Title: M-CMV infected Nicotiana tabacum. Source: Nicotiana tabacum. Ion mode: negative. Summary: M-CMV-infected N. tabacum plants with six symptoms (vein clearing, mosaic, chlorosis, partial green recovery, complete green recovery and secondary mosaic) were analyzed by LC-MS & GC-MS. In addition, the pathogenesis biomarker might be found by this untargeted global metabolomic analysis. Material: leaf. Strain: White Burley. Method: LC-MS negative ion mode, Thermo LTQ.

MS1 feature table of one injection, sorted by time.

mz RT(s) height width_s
925.2 362 7.4e2 7
631.8 362 7.2e2 3
788.9 363 1.9e3 8
429.2 363 1.6e3 4
506.6 363 1.5e3 7
933.2 363 1.4e3 6
677.7 363 1.2e3 6
953.3 363 1.2e3 3
555.5 363 1.2e3 5
585.7 363 9.4e2 3
212.2 363 8.8e2 4
307.3 363 8.6e2 6
461.6 363 4.6e3 7
773.1 363 3.1e3 7
478.6 363 2.0e3 4
803.0 363 1.9e3 5
685.4 363 1.6e3 6
534.5 363 9.4e2 3
621.5 363 9.2e2 8
207.3 363 7.0e2 5
154.2 363 5.5e2 4
955.7 363 5.2e3 2
709.6 363 3.6e3 2
903.8 363 3.5e3 12
666.9 363 3.5e3 14
915.5 363 3.1e3 5
90.1 363 3.0e3 15
841.4 363 2.1e3 5
438.5 363 1.7e3 5
705.7 363 1.6e3 7
330.3 363 1.5e3 4
214.3 363 1.4e3 4
597.5 363 1.2e3 5
130.1 363 9.9e2 9
298.4 364 3.8e3 2
389.1 364 3.6e3 30
394.5 364 3.5e3 2
349.4 364 3.0e3 3
931.6 364 2.6e3 5
711.7 364 2.5e3 5
929.5 364 2.1e3 7
148.1 364 2.1e3 6
726.7 364 1.9e3 11
641.8 364 1.9e3 4
969.6 364 1.7e3 5
901.7 364 1.4e3 4
725.7 364 1.4e3 3
739.8 364 1.1e3 4
918.9 364 1.0e3 3
377.4 364 6.2e2 4
673.6 364 5.0e3 21
804.4 364 3.6e3 3
354.4 364 3.3e3 4
400.1 364 2.7e3 14
867.5 364 2.3e3 1
415.3 364 2.1e3 4
610.6 364 1.5e3 3
189.2 364 1.3e3 16
633.4 364 1.2e3 12
926.7 364 1.0e3 5
967.5 365 2.2e3 3
825.9 365 2.1e3 1
770.8 365 1.7e3 6
670.7 365 1.3e3 6
618.7 365 1.0e3 3
897.0 365 9.9e2 3
509.5 365 9.0e2 5
578.8 365 8.7e2 12
351.2 365 2.3e3 3
369.4 365 2.0e3 3
771.6 365 1.5e3 3
634.7 366 4.6e3 6
911.2 366 3.7e3 3
903.6 366 2.6e3 4
803.9 366 2.6e3 15
757.5 366 2.6e3 6
944.0 366 1.9e3 6
754.7 366 1.6e3 7
513.0 366 1.2e3 3
529.6 366 1.2e3 5
463.5 366 1.2e3 8
452.7 366 9.1e2 2
853.6 366 8.5e2 4
126.1 366 6.2e2 4
830.7 366 4.8e3 11
637.0 366 4.3e3 4
381.6 366 2.7e3 4
111.2 366 2.1e3 5
912.7 366 1.6e3 5
769.6 366 1.4e3 6
434.6 366 1.2e3 5
160.1 366 9.1e2 2
890.1 366 7.0e2 4
285.4 367 2.8e3 2
655.7 367 2.3e3 5
88.0 367 1.9e3 10
917.5 367 1.9e3 7
170.2 367 1.0e3 4
629.4 367 7.9e2 5
197.2 367 7.9e2 9
441.5 367 5.8e2 5
687.8 367 2.3e3 2
588.7 367 1.8e3 5
607.4 367 1.4e3 4
493.6 367 1.3e3 3
889.7 367 1.3e3 3
850.3 367 9.6e2 12
804.7 368 3.4e3 7
883.1 368 3.0e3 2
868.4 368 2.9e3 3
396.0 368 2.7e3 3
823.3 368 2.2e3 11
712.8 368 2.0e3 10
368.4 368 1.7e3 2
270.4 368 1.7e3 4
692.5 368 1.6e3 3
641.6 368 1.2e3 2
781.8 368 9.3e2 8
385.6 368 9.0e2 4
422.7 368 8.8e2 5
539.5 368 8.7e2 7
812.8 368 8.4e2 5
706.7 368 6.7e2 8
796.7 368 4.3e3 9
367.5 368 4.1e3 4
371.4 368 3.2e3 5
609.5 368 2.2e3 8
162.1 368 1.8e3 6
878.0 368 1.8e3 5
643.7 368 1.7e3 4
904.7 368 1.6e3 7
765.7 368 1.2e3 4
294.4 368 1.1e3 12
851.4 368 8.8e2 3
624.9 368 8.7e2 3
431.5 368 8.0e2 5
324.6 368 2.3e3 3
932.8 368 1.3e3 4
545.6 368 1.1e3 4
132.0 368 1.1e3 3
839.7 368 1.0e3 4
567.6 368 6.2e2 3
636.9 369 3.4e3 5
695.1 369 1.8e3 5
377.3 369 1.6e3 1
506.5 369 1.5e3 3
711.8 369 1.3e3 6
808.7 369 1.1e3 3
893.7 369 1.0e3 5
593.1 369 9.6e2 3
221.1 369 8.2e2 7
388.6 369 2.2e3 5
656.6 369 1.6e3 6
465.5 369 1.0e3 6
842.0 369 8.4e2 3
755.7 369 8.3e2 8
925.8 369 6.9e2 2
337.5 370 2.9e3 3
589.7 370 2.1e3 9
857.5 370 2.1e3 21
641.8 370 1.8e3 4
235.2 370 1.4e3 3
482.7 370 1.2e3 3
639.8 370 1.1e3 6
200.2 370 1.1e3 3
550.7 370 8.6e2 5
535.9 370 7.0e2 2
667.6 370 4.9e3 9
398.5 370 4.7e3 6
762.7 370 3.8e3 18
564.7 370 2.4e3 11
669.6 370 2.1e3 8
691.9 370 1.9e3 2
838.2 370 1.8e3 2
243.2 370 1.7e3 19
478.6 370 1.5e3 3
608.6 370 1.0e3 3
305.4 370 1.0e3 6
485.4 370 8.3e2 4
766.7 370 7.4e2 4
578.4 370 7.0e2 4
634.8 371 4.8e3 6
106.2 371 2.8e3 2
933.7 371 1.6e3 4
903.6 371 1.5e3 4
854.0 371 1.4e3 5
917.6 371 1.4e3 5
898.8 371 1.2e3 3
232.2 371 1.2e3 8
599.3 371 1.2e3 7
577.5 371 1.1e3 5
596.4 371 9.1e2 6
639.4 371 8.0e2 3
499.6 371 7.4e2 4
901.8 371 7.0e2 2
356.1 371 2.6e3 4
858.2 371 2.5e3 5
943.0 371 1.7e3 4
734.7 371 1.7e3 4
704.9 371 1.3e3 3
